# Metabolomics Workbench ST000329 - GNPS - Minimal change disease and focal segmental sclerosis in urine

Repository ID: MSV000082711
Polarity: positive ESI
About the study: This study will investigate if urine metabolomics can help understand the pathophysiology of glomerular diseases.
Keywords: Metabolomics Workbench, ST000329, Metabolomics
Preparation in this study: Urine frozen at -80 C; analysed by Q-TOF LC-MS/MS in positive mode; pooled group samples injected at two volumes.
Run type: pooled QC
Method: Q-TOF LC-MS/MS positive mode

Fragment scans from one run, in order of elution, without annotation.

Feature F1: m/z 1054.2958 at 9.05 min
# m/e	Abund
104.086	13
130.975	13
131.975	13
199.119	13
222.794	19
281.058	100
355.061	60
355.115	19
393.807	13
429.070	36
429.139	18
434.297	13
472.799	14
503.104	59
515.176	15
563.072	60
566.970	18
695.409	16
887.760	17
912.820	32
914.081	16
969.950	13

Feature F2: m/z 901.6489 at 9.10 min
# m/e	Abund
170.069	3
199.159	3
217.207	3
323.704	5
390.997	4
463.712	4
472.923	9
492.834	7
530.847	4
533.616	3
551.559	3
619.171	3
673.845	3
689.725	4
744.628	4
758.142	3
772.523	3
797.632	6
812.050	3
854.046	4
865.232	4
901.642	100

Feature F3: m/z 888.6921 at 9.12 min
# m/e	Abund
103.851	3
182.934	3
185.194	3
252.208	3
268.950	2
297.064	3
300.998	2
330.801	3
362.384	2
385.192	3
477.321	3
492.765	3
510.402	3
582.594	3
602.928	3
615.467	12
615.546	3
680.570	2
684.351	3
695.957	3
792.534	4
888.687	100

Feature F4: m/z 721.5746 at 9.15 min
# m/e	Abund
60.065	7
89.956	3
106.877	3
139.032	4
194.854	3
275.130	3
347.284	3
357.871	3
395.270	8
397.282	32
397.339	5
397.849	5
398.291	3
436.059	3
480.096	9
562.268	3
578.015	3
607.380	5
625.764	3
715.963	4
718.609	3
721.578	100

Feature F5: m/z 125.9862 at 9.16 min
# m/e	Abund
40.970	100
70.898	51
87.027	45
116.930	42

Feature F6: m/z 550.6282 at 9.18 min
# m/e	Abund
54.958	2
71.888	3
73.065	12
73.106	3
154.109	6
172.822	2
180.827	3
207.026	2
248.147	3
249.778	3
283.085	3
304.897	2
343.825	3
349.364	2
363.297	2
409.708	4
440.327	3
440.539	3
507.368	3
524.694	3
538.084	2
550.626	100

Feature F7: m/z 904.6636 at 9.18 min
# m/e	Abund
60.969	8
115.903	8
177.230	8
202.894	8
302.672	8
332.773	9
335.057	10
414.855	15
447.261	8
543.840	11
576.754	11
584.731	23
614.846	10
624.011	8
689.603	8
742.940	9
770.209	11
774.622	13
808.171	9
859.255	10
882.307	9
904.668	100

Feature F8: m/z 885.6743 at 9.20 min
# m/e	Abund
87.006	4
98.103	5
98.129	4
104.934	4
135.123	4
140.014	4
167.109	5
177.063	4
214.799	12
246.728	4
399.977	5
521.413	6
613.453	4
668.663	9
692.489	4
710.400	5
711.947	5
745.338	5
830.990	5
831.234	5
856.698	5
885.670	100

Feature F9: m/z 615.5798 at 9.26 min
# m/e	Abund
59.051	7
66.996	3
96.133	4
144.080	4
148.899	4
160.041	4
164.981	7
179.085	3
197.812	3
229.151	11
284.259	9
316.735	4
327.148	3
329.893	3
336.994	4
391.452	3
494.449	4
523.343	3
525.333	3
540.536	3
558.018	26
615.574	100

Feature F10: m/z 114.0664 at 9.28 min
# m/e	Abund
43.031	80
44.048	100
54.041	13
82.049	32
82.073	10

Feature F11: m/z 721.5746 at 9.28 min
# m/e	Abund
59.058	15
128.100	4
131.831	3
207.010	3
213.238	3
231.732	4
253.212	8
253.264	3
319.307	3
397.276	17
397.341	10
397.393	7
398.301	4
402.796	4
454.514	2
520.286	2
520.594	3
662.571	3
685.736	3
703.427	4
703.491	3
721.576	100

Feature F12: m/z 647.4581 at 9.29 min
# m/e	Abund
80.943	4
294.910	5
347.174	6
394.903	4
411.862	5
417.406	4
441.263	5
455.830	4
496.316	4
554.368	4
558.107	4
563.083	4
572.805	4
592.397	5
605.780	5
647.463	100

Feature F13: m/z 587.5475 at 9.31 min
# m/e	Abund
156.917	6
207.200	5
207.241	5
286.915	12
298.729	4
314.276	5
329.674	4
334.934	5
380.751	5
382.232	6
387.257	4
446.265	5
490.319	5
523.251	7
556.943	5
560.262	6
564.135	5
587.542	100

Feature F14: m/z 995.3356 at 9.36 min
# m/e	Abund
73.052	8
108.079	6
221.083	100
222.083	45
242.925	15
281.061	9
282.048	17
295.105	76
352.416	7
369.115	72
370.102	12
390.364	9
430.093	15
444.302	7
448.027	10
528.782	16
779.693	7
791.721	17
826.076	7
875.107	7
915.199	18
995.346	13

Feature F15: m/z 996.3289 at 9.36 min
# m/e	Abund
123.081	14
221.084	100
221.144	6
222.087	18
223.082	14
223.120	5
282.065	7
295.105	43
296.106	7
297.103	12
369.123	33
370.120	22
371.117	30
372.310	6
429.072	9
497.046	5
571.783	21
679.226	8
753.800	5
791.446	5
833.811	7
903.590	11

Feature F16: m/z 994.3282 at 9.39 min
# m/e	Abund
45.010	24
45.024	13
92.866	8
207.034	17
221.082	100
221.150	8
238.799	8
295.104	31
296.090	10
296.767	8
366.040	17
369.112	63
369.184	11
423.306	15
423.363	9
443.151	12
523.381	14
619.872	8
702.957	9
713.076	8
853.204	11
909.394	8

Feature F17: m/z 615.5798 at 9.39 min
# m/e	Abund
87.972	9
89.053	14
92.043	12
141.910	7
146.136	7
210.028	7
287.879	8
295.186	7
304.666	7
344.992	8
416.467	8
460.847	11
503.841	7
545.424	7
558.848	34
560.730	7
562.295	9
597.392	14
607.406	7
613.965	13
615.579	100

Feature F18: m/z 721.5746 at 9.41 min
# m/e	Abund
59.061	12
59.084	3
117.160	3
125.118	3
216.209	3
268.829	3
281.203	3
283.916	3
297.202	3
340.731	2
397.272	54
397.373	3
397.464	3
398.281	9
398.767	4
465.982	2
497.569	2
569.907	6
611.717	3
620.057	5
684.695	2
721.569	100

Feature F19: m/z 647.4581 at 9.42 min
# m/e	Abund
69.052	8
127.079	7
147.120	12
185.976	7
224.936	7
241.825	7
289.164	6
347.179	12
395.679	7
441.280	11
516.192	7
521.977	9
547.209	7
566.290	7
594.843	7
608.752	7
642.163	7
647.465	100

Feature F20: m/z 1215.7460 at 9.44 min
# m/e	Abund
108.971	16
130.088	23
229.040	16
336.320	14
343.721	16
354.368	14
374.012	13
378.899	43
408.465	13
485.361	18
514.159	13
590.203	16
624.342	23
667.282	13
778.728	52
778.841	13
968.967	14
999.181	12
1048.792	26
1079.673	19
1183.236	100
1183.723	24

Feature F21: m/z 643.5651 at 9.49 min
# m/e	Abund
54.958	5
161.852	6
165.102	6
182.997	11
184.866	8
188.098	8
235.006	5
290.321	6
302.045	5
309.054	6
334.322	6
335.337	11
335.383	6
437.969	7
439.943	6
448.941	23
462.266	6
482.163	6
498.173	5
559.017	6
609.150	6
643.563	100

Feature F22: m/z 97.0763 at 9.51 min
# m/e	Abund
56.053	100
56.071	56
58.027	17
69.043	62
69.067	20

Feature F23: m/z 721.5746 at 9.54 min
# m/e	Abund
46.962	5
59.059	40
59.081	9
81.870	3
111.116	3
270.282	3
275.326	3
349.327	5
382.441	7
397.270	100
397.418	4
397.455	5
406.452	3
490.664	4
491.822	3
583.468	3
608.103	7
652.689	4
721.581	76

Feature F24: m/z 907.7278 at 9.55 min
# m/e	Abund
45.048	100
135.992	11
187.867	11
192.875	30
249.924	25
259.289	17
330.332	9
379.845	15
389.194	11
422.999	9
476.692	9
483.412	9
571.062	9
614.112	11
622.432	10
699.032	14
725.425	12
762.103	12
774.794	12
808.371	21
873.825	14
873.901	16

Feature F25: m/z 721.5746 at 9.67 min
# m/e	Abund
50.068	4
59.060	23
113.930	4
252.983	4
295.295	13
313.879	4
354.084	3
363.949	4
373.180	5
397.279	54
398.274	5
428.344	3
450.833	4
471.163	3
482.275	3
546.162	3
589.086	4
591.858	6
661.576	3
698.518	3
703.682	8
721.573	100

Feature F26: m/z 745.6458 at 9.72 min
# m/e	Abund
113.961	40
130.056	54
131.943	46
158.049	40
161.900	47
168.172	50
206.836	40
272.991	59
324.846	46
365.312	46
377.297	100
385.018	48
413.484	40
458.483	57
481.015	61
486.254	55
517.421	64
517.540	48
547.438	52
599.238	54
608.866	40
692.077	45

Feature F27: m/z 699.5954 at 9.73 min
# m/e	Abund
73.030	38
74.929	11
83.087	73
83.102	42
90.888	13
94.128	13
104.999	100
105.068	16
123.007	22
125.132	36
125.152	12
195.024	28
197.221	12
209.776	12
323.164	28
357.278	42
429.298	63
431.723	16
447.310	30
447.431	12
457.109	13
473.674	16

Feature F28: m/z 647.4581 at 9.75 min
# m/e	Abund
54.017	6
209.818	5
238.967	5
257.100	5
281.069	5
311.158	6
322.211	5
400.461	18
412.048	5
416.221	6
458.655	5
489.112	5
538.045	4
571.806	11
591.382	4
595.217	9
611.675	5
621.890	5
638.124	6
647.458	100

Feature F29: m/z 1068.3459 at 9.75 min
# m/e	Abund
207.041	25
221.084	100
221.126	26
222.079	26
235.808	12
295.091	21
339.668	9
369.108	16
369.195	9
381.794	21
401.402	12
506.063	9
553.787	13
803.367	10
814.985	11
830.568	9
964.323	9
988.698	10
1036.327	9
1051.286	11
1051.602	25
1068.340	44

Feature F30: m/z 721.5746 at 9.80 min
# m/e	Abund
59.058	6
93.921	4
131.864	3
140.028	14
146.873	3
223.766	4
243.832	4
257.113	4
347.299	17
347.388	3
390.922	3
397.286	43
417.007	5
453.513	4
527.122	4
527.966	4
545.544	4
546.586	10
562.118	4
617.100	3
679.834	3
721.580	100

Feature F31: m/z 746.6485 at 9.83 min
# m/e	Abund
59.059	6
89.060	4
167.872	3
184.076	5
277.788	3
308.740	3
310.681	3
327.218	5
345.771	3
377.308	7
378.305	6
378.361	3
440.965	6
441.023	3
535.455	3
548.861	5
653.271	3
692.321	3
699.808	3
702.637	3
738.244	3
746.654	100

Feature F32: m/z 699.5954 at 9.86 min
# m/e	Abund
71.082	27
71.100	20
89.004	38
97.103	19
99.111	21
105.002	65
107.013	22
107.048	15
115.974	35
139.125	23
143.015	100
179.047	15
211.797	15
245.727	15
302.243	18
354.294	15
357.282	17
386.689	13
429.299	17
472.967	15
540.045	14
593.894	15

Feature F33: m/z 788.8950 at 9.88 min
# m/e	Abund
97.081	3
153.197	7
185.069	3
221.128	3
341.374	3
341.824	3
369.356	16
377.933	3
444.871	4
458.849	8
461.723	3
523.830	3
540.338	3
549.174	4
562.543	10
589.756	3
614.404	4
684.065	3
686.621	3
766.706	4
787.217	4
788.895	100

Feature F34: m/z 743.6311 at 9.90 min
# m/e	Abund
45.047	15
156.084	6
179.825	7
180.030	7
192.898	6
222.933	9
258.228	7
456.161	7
465.061	7
499.597	7
531.774	6
547.815	7
553.515	6
560.757	9
587.513	8
589.602	7
631.152	13
687.888	6
689.681	7
714.304	6
715.338	7
743.632	100

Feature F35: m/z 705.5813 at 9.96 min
# m/e	Abund
142.116	3
166.812	4
321.866	4
327.683	4
374.349	5
389.011	5
421.321	16
440.459	3
502.943	6
546.188	3
562.376	4
596.175	4
616.780	4
623.049	4
629.201	3
658.833	4
669.746	3
688.562	4
694.484	5
705.577	100

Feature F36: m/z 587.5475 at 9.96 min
# m/e	Abund
144.868	9
161.999	5
169.220	11
176.870	6
328.237	6
330.186	5
373.922	6
375.068	6
388.932	4
403.755	9
408.778	36
413.004	5
420.140	4
473.264	10
513.311	9
517.824	4
545.155	5
547.908	5
570.414	5
587.545	100

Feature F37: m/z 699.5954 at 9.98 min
# m/e	Abund
57.074	6
71.082	11
83.079	10
85.102	23
89.023	26
105.000	100
105.027	17
105.096	5
114.145	5
125.129	8
177.021	6
206.225	7
217.876	6
224.876	5
375.291	12
389.220	6
429.296	19
430.331	6
431.127	5
454.335	15
597.188	5
633.228	5

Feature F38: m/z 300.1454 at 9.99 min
# m/e	Abund
68.905	18
78.919	11
89.069	13
101.043	13
106.067	100
137.003	46
137.063	16
187.066	24
217.919	10
224.049	11
270.088	64
285.101	20

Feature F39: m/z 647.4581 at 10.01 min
# m/e	Abund
57.074	11
104.944	6
128.847	6
158.058	6
168.030	6
205.084	7
213.876	6
226.843	7
271.698	6
288.192	6
347.174	8
349.994	6
361.990	6
428.843	7
441.285	10
450.132	13
496.306	6
528.877	6
545.572	7
640.317	6
642.729	8
647.466	100

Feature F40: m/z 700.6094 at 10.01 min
# m/e	Abund
58.924	22
84.085	42
88.999	16
92.077	34
115.042	28
143.015	100
183.223	23
192.177	72
199.113	40
245.871	24
306.011	15
308.670	16
310.718	18
310.804	16
312.193	35
321.327	15
339.381	14
413.297	96
430.311	47
455.805	16
587.540	26
641.597	16

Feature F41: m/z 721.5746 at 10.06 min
# m/e	Abund
59.061	14
129.101	12
151.856	4
163.174	5
217.156	5
307.884	7
347.279	8
347.311	4
397.278	100
397.410	4
398.897	9
527.352	4
532.980	6
570.497	5
581.521	6
585.189	6
595.601	5
622.998	5
626.252	4
641.509	5
666.907	5
719.271	7

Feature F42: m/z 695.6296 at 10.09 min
# m/e	Abund
58.985	5
83.998	15
133.160	6
144.012	5
163.114	8
177.115	16
177.192	5
227.967	8
251.760	5
330.008	5
370.211	5
375.055	5
398.928	7
404.122	5
479.937	8
483.500	5
495.443	6
635.418	12
636.137	5
642.528	7
660.370	6
695.630	100

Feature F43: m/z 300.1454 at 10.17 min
# m/e	Abund
42.936	8
50.040	8
80.051	45
80.074	15
87.021	7
106.063	54
138.821	8
139.077	19
161.134	8
190.170	10
217.842	8
254.101	18
257.132	15
265.110	8
269.758	9
282.131	36
282.207	8
283.023	13
286.847	9
300.143	100

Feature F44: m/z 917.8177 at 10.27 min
# m/e	Abund
81.066	19
204.126	16
246.175	28
366.199	11
391.836	11
409.254	11
428.380	22
429.403	38
470.416	28
472.449	25
478.349	11
492.726	14
500.444	100
516.428	12
516.924	12
565.994	12
584.552	19
596.120	12
599.280	11
660.609	30
778.442	11
887.451	12

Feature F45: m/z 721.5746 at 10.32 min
# m/e	Abund
59.060	26
59.082	4
155.146	4
175.146	13
182.042	4
213.066	10
232.102	10
235.129	4
300.861	16
397.276	36
397.352	4
397.453	4
398.277	16
398.712	5
428.843	4
460.847	4
508.352	5
565.120	5
644.177	6
677.873	4
678.606	4
721.577	100

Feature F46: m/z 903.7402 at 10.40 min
# m/e	Abund
180.155	8
195.213	22
290.301	7
332.046	7
406.897	8
458.188	8
481.532	13
521.086	8
577.540	27
586.580	8
604.904	7
646.568	9
717.747	8
788.686	9
822.617	9
826.456	9
879.582	11
887.384	10
897.305	7
898.214	7
901.367	9
903.749	100

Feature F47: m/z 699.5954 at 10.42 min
# m/e	Abund
71.082	34
79.933	13
83.081	55
85.106	25
92.960	14
97.123	12
104.998	100
123.006	57
127.155	14
130.043	13
222.766	14
294.152	14
294.179	12
378.705	13
406.879	25
413.313	33
429.289	25
441.074	13
447.313	25
517.263	13
527.227	18
531.443	12

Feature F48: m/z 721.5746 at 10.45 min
# m/e	Abund
59.062	100
73.953	6
73.976	8
89.967	5
161.907	5
177.200	5
279.866	4
288.777	5
320.876	5
388.881	25
388.937	5
397.280	44
397.361	9
398.277	19
403.799	8
508.338	5
553.530	5
580.999	4
586.787	8
689.731	7
711.435	7
721.569	84

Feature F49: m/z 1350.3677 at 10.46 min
# m/e	Abund
75.094	14
167.077	12
221.075	19
259.084	14
295.094	12
346.167	12
355.053	94
355.112	21
429.090	39
431.154	11
503.113	100
503.211	21
537.497	13
569.578	12
728.243	11
784.301	12
859.302	23
861.630	15
944.728	18
995.100	12
1042.232	11
1177.696	11

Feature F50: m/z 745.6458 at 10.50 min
# m/e	Abund
46.074	9
153.170	5
186.118	5
228.795	5
281.233	5
283.840	5
377.290	8
403.234	5
406.413	8
459.012	7
509.770	7
536.993	7
539.688	5
546.124	6
561.193	6
635.013	9
635.071	6
638.081	5
647.036	5
671.407	5
739.515	5
745.644	100

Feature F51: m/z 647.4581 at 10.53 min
# m/e	Abund
57.067	40
57.083	14
63.990	6
76.894	6
136.844	5
168.858	6
251.122	15
276.882	11
323.900	6
350.134	21
385.218	13
403.359	14
406.017	5
417.089	5
419.473	6
433.124	6
496.161	6
531.710	5
551.882	5
555.708	6
638.689	5
647.452	100

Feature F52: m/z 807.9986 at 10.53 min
# m/e	Abund
69.009	40
97.030	50
180.063	62
284.850	54
291.300	39
294.850	42
330.676	43
339.932	43
351.660	42
423.956	39
426.759	58
455.400	39
469.656	42
500.372	58
500.676	43
509.433	100
519.602	46
522.042	42
624.326	42
654.375	62
658.820	40
797.921	51

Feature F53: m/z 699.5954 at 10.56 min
# m/e	Abund
55.021	16
57.079	12
73.027	12
77.009	23
85.099	19
89.055	34
89.088	21
95.016	18
95.049	11
105.001	100
123.027	10
125.134	42
177.047	11
357.295	10
375.281	18
429.300	22
447.312	37
508.574	9
553.112	15
565.203	24
594.411	9
699.597	19

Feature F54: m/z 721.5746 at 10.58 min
# m/e	Abund
59.056	8
65.994	3
69.903	3
87.070	3
113.950	3
216.810	3
300.236	6
347.290	3
354.987	4
397.276	42
397.396	4
398.275	6
487.979	3
534.546	9
562.497	4
593.487	3
599.084	3
604.946	5
647.312	9
650.577	8
701.664	3
721.575	100

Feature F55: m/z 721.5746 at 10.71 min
# m/e	Abund
59.061	25
90.974	6
154.963	4
172.129	8
186.040	3
189.796	4
305.160	11
327.395	3
391.441	4
396.263	8
397.274	40
397.664	3
398.219	4
444.859	3
446.809	3
465.485	8
469.743	15
542.926	4
566.403	4
592.915	10
633.866	3
721.569	100

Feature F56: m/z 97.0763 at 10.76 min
# m/e	Abund
42.030	23
51.910	19
56.048	100
56.084	25
83.043	13
97.072	98

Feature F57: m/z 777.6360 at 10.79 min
# m/e	Abund
81.097	6
223.169	100
251.160	19
252.894	12
267.156	10
287.272	13
310.267	5
391.702	11
472.258	15
491.386	12
523.921	4
591.527	4
619.509	35
621.254	4
624.311	6
635.477	14
646.990	5
689.167	4
731.044	5
731.629	26
742.048	4
749.406	5

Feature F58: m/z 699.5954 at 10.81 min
# m/e	Abund
57.071	19
69.067	13
89.017	12
97.110	17
105.000	100
111.136	11
113.129	11
125.127	49
127.144	19
131.844	10
139.157	18
153.156	44
242.890	9
368.202	25
375.280	23
414.453	10
429.308	32
437.395	9
440.941	21
447.346	12
506.205	9
572.996	20

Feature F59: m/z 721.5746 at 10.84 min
# m/e	Abund
58.919	6
132.849	6
162.865	13
208.243	5
237.221	5
262.254	5
262.920	11
283.268	5
306.725	6
344.086	6
397.274	97
489.938	5
528.573	5
531.138	5
553.814	7
556.370	7
563.358	5
580.545	18
580.603	5
661.759	5
668.366	5
721.580	100

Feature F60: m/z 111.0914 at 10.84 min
# m/e	Abund
56.049	100
56.084	19
68.048	86
94.037	33
98.009	14
106.005	13
